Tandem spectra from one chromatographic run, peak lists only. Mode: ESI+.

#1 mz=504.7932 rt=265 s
197.127	71
213.087	69
226.118	135
230.113	999
231.116	91
325.186	56
329.180	43
339.202	62
468.241	89
504.788	47

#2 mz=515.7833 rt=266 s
115.087	49
155.042	57
169.133	81
213.090	89
226.117	120
230.113	234
231.112	68
252.088	55
339.202	59
464.244	59
466.249	164
466.747	175
468.255	68
475.235	67
490.226	103
504.790	55
507.758	78
515.778	999

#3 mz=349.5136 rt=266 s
169.127	999
179.073	626
196.102	593
201.089	660
214.117	677
219.108	559
221.060	576
239.142	550
240.032	576
243.135	677
271.095	855
278.073	584
280.068	576
288.103	770
316.813	660
331.160	584
341.124	626
344.171	559

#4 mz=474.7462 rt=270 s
98.059	73
120.079	75
126.055	71
169.133	380
170.136	71
197.128	458
217.131	100
229.150	143
245.115	131
272.167	100
358.211	86
376.685	94
425.208	959
425.708	393
426.207	73
429.197	77
473.239	120
474.741	999

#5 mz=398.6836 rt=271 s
129.068	37
221.090	42
228.099	35
247.108	51
257.077	43
294.125	34
296.125	43
323.134	41
326.147	111
327.148	58
333.147	56
349.146	138
377.699	40
389.671	48
391.685	87
392.199	57
397.179	42
398.680	999

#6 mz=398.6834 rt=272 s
221.090	44
226.087	75
235.092	56
262.119	50
284.130	44
285.129	63
301.106	43
317.148	62
326.145	119
327.139	43
340.142	47
341.152	48
349.145	163
349.651	55
376.998	44
391.686	118
392.188	59
398.681	999

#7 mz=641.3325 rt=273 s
127.086	803
155.084	846
214.116	636
229.151	915
230.114	999
244.129	922
245.117	824
302.151	671
329.138	629
344.180	608
419.708	790
424.221	741
472.267	622
501.245	685
530.288	699
547.246	629
638.858	692
639.308	999

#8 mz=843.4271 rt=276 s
155.083	22
215.136	24
281.107	25
326.208	20
430.181	20
504.275	35
601.339	19
603.345	117
604.341	24
619.194	18
625.251	16
644.021	20
695.354	18
723.382	16
744.350	95
745.350	47
750.017	24
843.420	999

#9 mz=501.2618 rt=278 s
136.076	60
155.080	112
173.130	55
183.148	83
204.137	60
213.087	106
217.132	49
229.153	69
230.113	999
231.116	96
233.126	91
245.129	60
261.125	52
337.220	73
387.202	51
400.715	82
435.225	91
501.258	58

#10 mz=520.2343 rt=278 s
120.080	142
143.081	168
155.078	180
229.154	216
245.116	143
259.126	143
391.230	156
391.682	180
392.181	246
394.194	400
430.692	149
475.724	172
476.224	340
511.718	261
512.209	148
512.730	152
518.248	164
520.230	999

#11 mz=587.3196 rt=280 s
120.080	281
155.082	387
155.115	145
156.074	230
172.108	246
173.094	186
177.101	285
229.149	254
242.146	151
244.125	312
383.229	777
384.226	223
415.101	143
472.255	999
473.258	631
498.249	230
524.197	186
587.318	407

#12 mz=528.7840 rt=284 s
127.086	466
132.101	275
141.105	304
155.081	568
186.121	999
214.119	702
219.131	712
229.153	388
256.129	244
284.122	821
285.125	373
348.176	455
369.215	293
397.205	277
415.235	230
419.715	332
463.232	324
511.272	228

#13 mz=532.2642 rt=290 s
120.082	80
171.148	89
229.153	82
244.132	56
245.118	62
297.145	82
298.148	95
332.177	99
346.682	63
387.693	69
396.208	101
397.151	96
397.207	71
419.215	108
419.708	118
525.266	78
525.766	76
532.260	999

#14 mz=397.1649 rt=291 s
198.055	62
230.094	67
256.087	66
259.103	58
267.126	87
269.096	137
270.101	134
281.181	64
284.099	91
306.131	70
312.121	66
329.135	59
366.436	60
368.654	78
377.012	63
386.184	62
387.693	67
397.163	999

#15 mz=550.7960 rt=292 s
136.077	162
155.081	154
183.151	136
213.089	183
217.133	172
230.113	999
231.113	170
235.140	282
245.126	111
252.131	117
263.138	150
316.157	163
337.222	315
360.190	103
365.213	119
399.199	129
419.726	125
550.793	144

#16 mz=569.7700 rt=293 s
120.079	263
169.134	241
195.108	277
197.130	250
217.134	189
230.114	253
245.125	292
279.170	329
376.221	434
384.665	187
441.216	469
473.278	916
525.265	287
526.272	287
557.541	216
567.621	366
567.780	236
569.764	999

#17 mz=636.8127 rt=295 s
116.071	190
212.099	217
229.153	999
230.155	211
309.143	190
419.205	375
440.251	626
534.219	320
535.222	226
535.253	183
543.776	250
544.279	265
553.329	230
619.309	268
628.291	330
629.281	213
633.287	250
636.805	648

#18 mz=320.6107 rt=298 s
103.049	343
154.014	999
163.087	343
172.028	716
178.137	636
208.045	353
217.137	424
221.133	358
228.095	404
255.078	500
265.090	732
273.091	374
274.096	611
280.124	353
282.073	384
285.098	399
309.058	404
318.127	353

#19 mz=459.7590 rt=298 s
98.062	113
141.074	106
169.093	117
171.146	252
183.147	106
199.143	153
228.167	106
229.153	141
245.120	127
360.686	999
361.189	227
392.736	116
400.154	114
429.142	108
434.713	130
435.838	109
449.703	128
458.204	124

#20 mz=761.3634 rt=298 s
215.143	53
217.130	55
229.150	69
235.147	53
325.143	53
375.671	47
376.091	49
501.265	59
566.268	47
602.302	62
621.261	47
625.250	54
669.193	53
694.965	56
733.369	86
758.396	51
759.395	63
761.358	999

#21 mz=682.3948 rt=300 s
116.073	225
122.064	207
159.071	282
171.148	243
181.103	194
213.123	999
215.152	217
284.123	183
332.124	183
339.219	186
421.696	212
437.007	212
501.774	204
519.283	183
523.673	183
524.302	186
615.212	188
682.396	256

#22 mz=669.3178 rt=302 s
116.071	270
217.131	208
226.151	128
227.099	198
229.097	102
267.093	111
340.134	92
344.186	92
345.183	90
399.172	89
426.212	91
548.275	118
607.313	89
622.028	111
646.229	86
658.307	104
667.332	92
669.312	999

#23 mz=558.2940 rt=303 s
108.087	173
120.076	164
140.067	164
140.144	292
158.091	164
212.190	173
217.126	227
230.112	204
349.086	161
378.124	164
424.733	168
424.775	274
430.145	164
445.203	370
446.232	201
463.713	166
513.219	171
558.289	999

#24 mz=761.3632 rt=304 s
200.136	23
211.145	23
369.911	23
409.263	22
461.686	22
463.717	36
534.748	23
555.269	28
563.237	23
573.723	23
607.268	22
636.327	28
733.358	38
734.374	32
751.353	22
757.897	36
758.417	31
761.357	999

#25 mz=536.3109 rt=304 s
154.122	107
183.109	100
194.089	110
229.151	280
244.117	135
285.991	121
326.207	999
327.214	213
422.125	104
423.705	107
425.234	112
492.239	107
495.242	101
509.574	122
517.715	103
533.262	171
534.403	100
534.679	103

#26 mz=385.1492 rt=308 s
115.089	53
120.089	61
141.055	54
142.085	52
160.076	63
171.079	56
187.108	63
195.060	68
209.100	63
213.073	87
226.154	55
281.098	154
299.104	116
323.018	54
332.022	64
351.031	57
366.730	53
385.146	999

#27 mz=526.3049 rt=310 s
158.084	198
169.083	156
171.091	300
172.095	201
181.097	119
183.093	128
198.126	153
215.139	310
227.152	383
228.165	105
284.170	129
287.140	115
312.168	358
395.227	373
425.234	103
443.236	110
487.724	103
526.300	999

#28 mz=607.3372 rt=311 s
155.080	160
185.164	96
203.100	113
213.084	96
213.159	187
217.133	111
230.114	999
231.116	159
245.125	96
252.135	138
255.073	96
337.218	207
338.224	128
376.223	101
562.258	92
594.322	217
605.281	100
607.332	309

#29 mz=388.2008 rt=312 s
120.080	198
171.147	999
172.154	188
199.144	254
238.101	181
296.151	184
300.099	213
311.137	198
319.120	145
320.127	152
320.156	183
322.150	271
337.149	149
337.663	137
346.107	143
362.955	147
372.876	147
388.196	775

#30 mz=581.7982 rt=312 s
171.151	66
189.098	68
229.157	88
346.145	65
395.225	89
410.681	100
433.184	106
455.262	70
468.240	68
482.726	127
500.750	66
509.264	143
523.755	110
532.258	113
568.254	66
573.289	83
574.791	209
581.793	999

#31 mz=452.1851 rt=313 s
100.992	83
135.106	90
148.039	81
229.153	78
241.985	90
253.087	82
270.074	83
287.153	79
309.153	79
328.169	91
333.205	78
339.100	197
341.095	90
342.924	78
430.722	83
434.676	81
447.414	93
452.180	999

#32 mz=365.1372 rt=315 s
98.959	155
177.954	145
184.985	168
185.045	152
199.045	145
215.137	166
229.142	166
247.154	141
274.056	166
280.061	141
288.152	152
330.125	175
334.151	155
343.650	189
344.980	145
352.659	164
363.158	196
365.136	999

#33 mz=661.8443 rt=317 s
101.074	291
173.127	512
201.121	567
202.129	309
213.128	316
217.144	411
228.221	269
230.114	607
244.128	316
281.171	378
365.217	436
383.164	276
409.186	360
485.239	338
496.704	262
513.485	269
659.982	458
661.837	999

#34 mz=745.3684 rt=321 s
203.102	74
338.227	84
389.199	76
395.862	74
462.240	86
464.124	79
472.146	89
494.967	76
498.733	83
504.586	75
547.199	81
553.337	124
560.911	77
621.762	76
684.335	81
705.992	77
737.404	79
745.363	999

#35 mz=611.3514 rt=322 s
169.133	65
181.097	45
197.127	178
217.132	45
245.112	999
246.115	116
259.151	56
295.185	48
296.196	206
297.205	67
342.180	45
373.174	52
395.263	129
427.270	43
455.261	70
492.317	66
583.317	73
611.348	113

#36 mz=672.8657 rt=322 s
197.131	118
199.106	284
230.114	137
237.137	137
245.111	438
296.196	218
298.171	211
343.023	101
369.243	99
397.234	124
398.248	161
401.214	106
466.752	103
473.281	180
489.730	102
496.312	132
622.351	103
672.856	999

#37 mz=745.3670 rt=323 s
127.095	58
226.166	59
227.107	64
229.151	96
283.130	59
373.118	57
376.215	59
415.223	65
429.715	58
471.156	67
506.255	67
582.254	56
609.305	66
622.040	74
671.031	59
741.354	57
742.910	81
745.362	999

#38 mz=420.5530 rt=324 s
127.149	576
147.079	503
159.081	679
177.163	503
188.081	551
201.119	527
225.096	519
239.117	519
250.104	519
273.147	599
291.099	503
305.159	623
323.995	559
376.377	512
377.015	999
381.172	503
393.972	599
415.880	599

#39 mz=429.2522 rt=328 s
157.079	165
158.083	222
169.072	161
171.087	256
195.113	116
210.127	158
227.153	170
228.154	109
234.157	116
298.177	351
299.180	216
312.171	156
315.073	110
316.170	196
317.162	153
318.179	121
414.667	113
429.248	999

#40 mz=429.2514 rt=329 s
130.067	152
158.084	408
159.086	204
165.979	134
171.089	534
187.048	144
227.153	402
227.197	179
235.005	155
237.167	142
298.176	762
312.165	214
351.113	169
383.238	134
395.680	142
426.322	136
426.774	136
429.250	999

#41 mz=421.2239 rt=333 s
131.005	782
156.083	806
167.985	795
205.022	819
215.144	939
274.092	819
286.991	819
292.925	782
324.017	831
356.117	746
360.128	759
372.676	746
377.016	759
386.005	795
393.974	819
400.126	999
401.146	819
419.167	806

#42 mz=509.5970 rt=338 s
102.059	135
169.132	348
197.132	144
229.156	251
241.085	174
323.133	151
338.131	142
352.166	140
399.716	138
407.200	142
412.164	142
429.904	430
430.228	418
437.192	163
439.214	142
505.744	142
507.260	187
509.590	999

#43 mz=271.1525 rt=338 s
101.951	142
112.991	177
131.000	334
133.101	129
141.067	129
144.980	155
166.002	124
173.028	140
176.936	140
195.022	124
195.100	179
197.090	122
205.073	150
208.982	133
227.179	157
228.107	137
269.155	155
271.151	999

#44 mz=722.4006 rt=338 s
171.114	495
199.106	678
227.099	793
296.201	486
298.172	742
299.181	596
344.169	362
345.182	380
397.245	692
398.256	495
425.304	371
455.223	362
497.318	348
555.315	422
644.011	472
711.412	509
711.917	362
722.392	999

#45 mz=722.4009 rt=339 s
169.131	283
197.128	241
199.104	307
257.134	132
278.113	166
291.146	149
298.173	190
315.137	143
339.993	173
344.182	249
369.239	173
411.229	134
471.243	160
508.747	138
623.356	151
640.838	141
712.403	155
722.396	999

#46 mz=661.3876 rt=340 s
169.134	282
197.132	279
199.107	299
217.128	168
227.102	558
228.104	235
247.164	178
295.188	183
296.196	248
342.182	395
344.182	999
345.182	198
367.265	177
395.267	304
472.236	231
567.205	175
583.317	355
661.383	480

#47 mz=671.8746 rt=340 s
166.089	197
169.134	284
170.137	350
175.111	164
197.129	424
229.157	169
296.199	702
344.180	238
393.182	169
474.735	169
506.949	176
533.722	166
560.307	210
570.762	212
661.380	217
661.891	312
664.387	181
671.874	999

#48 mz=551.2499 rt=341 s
138.055	89
200.136	233
201.120	89
228.131	118
229.150	130
251.138	200
323.102	89
341.111	97
389.156	104
420.250	90
438.168	172
439.163	136
451.169	87
462.235	93
533.235	134
534.239	108
537.300	96
551.245	999

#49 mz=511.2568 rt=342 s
165.055	133
210.062	152
227.116	999
237.051	148
241.079	189
255.114	952
256.115	191
263.144	156
283.106	359
300.158	164
344.211	140
378.182	139
398.710	150
437.206	135
451.217	154
453.187	140
471.910	156
477.257	162

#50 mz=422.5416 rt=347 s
98.975	676
128.154	585
130.999	999
136.077	656
180.073	605
183.109	626
185.099	646
231.083	585
242.102	616
259.010	646
262.072	838
263.159	636
355.978	596
358.954	666
399.677	676
400.138	636
406.172	636
420.221	676

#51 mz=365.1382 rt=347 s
97.101	137
102.043	156
159.961	146
161.067	139
233.990	172
240.140	146
265.077	177
274.187	153
277.039	132
284.159	168
297.123	132
299.102	144
313.362	158
329.174	139
363.172	158
363.212	146
363.258	139
365.135	999

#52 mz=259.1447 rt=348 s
130.996	191
136.923	250
148.005	202
158.064	184
169.096	206
174.929	195
187.092	231
189.090	195
201.097	206
201.171	202
211.930	202
213.151	184
223.048	386
227.110	184
233.023	209
244.124	250
248.078	242
259.142	999

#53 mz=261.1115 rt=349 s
92.055	64
127.895	59
130.999	117
175.040	75
178.092	65
185.018	73
203.043	71
210.975	79
217.086	59
223.055	62
227.131	59
229.100	62
237.109	67
238.939	66
241.094	80
243.115	108
252.082	90
261.109	999

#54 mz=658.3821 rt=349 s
195.113	147
197.129	121
217.135	199
227.107	141
245.112	999
246.118	196
414.217	214
415.239	126
425.244	139
427.257	183
474.288	201
523.159	128
523.825	266
573.345	149
573.849	193
583.323	175
584.325	196
613.872	125

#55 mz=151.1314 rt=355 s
94.079	48
110.003	42
120.081	100
132.007	47
133.087	48
134.097	398
135.104	999
136.107	155
137.112	49
148.109	50
149.029	61
151.129	396

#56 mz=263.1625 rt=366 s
110.030	106
131.034	93
146.029	76
164.138	85
167.063	88
177.004	77
181.982	81
201.041	83
208.033	102
214.143	76
217.095	88
219.963	102
220.140	77
239.040	137
253.090	97
260.162	79
261.134	329
263.162	999

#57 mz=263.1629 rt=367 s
120.084	104
139.112	120
165.006	99
183.176	106
185.950	131
191.013	108
195.012	106
216.966	108
219.137	123
220.108	104
222.099	213
224.082	103
231.062	135
251.037	122
254.149	103
260.146	114
261.126	140
263.159	999

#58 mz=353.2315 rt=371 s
160.046	54
166.978	44
169.078	54
186.081	46
214.915	46
224.986	45
232.180	53
244.929	48
262.230	41
279.093	50
299.205	47
307.133	44
311.059	41
318.232	44
333.138	73
342.154	56
351.203	56
353.229	999

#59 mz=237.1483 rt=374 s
98.977	159
109.111	182
130.072	207
130.999	207
156.088	170
157.167	272
159.048	150
175.027	173
177.132	213
181.186	167
182.910	187
186.051	182
198.016	156
205.102	182
207.088	170
214.094	167
229.034	173
237.145	999

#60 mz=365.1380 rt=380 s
104.051	139
131.093	146
187.035	150
213.029	176
220.096	150
226.091	134
227.089	155
281.001	143
290.122	136
293.122	157
319.003	162
320.110	134
322.017	136
329.172	157
354.155	141
360.177	155
363.216	155
365.135	999

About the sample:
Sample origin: Streptococcus pneumoniae
Instrument: maXis
Material: biofilm extract
Dataset: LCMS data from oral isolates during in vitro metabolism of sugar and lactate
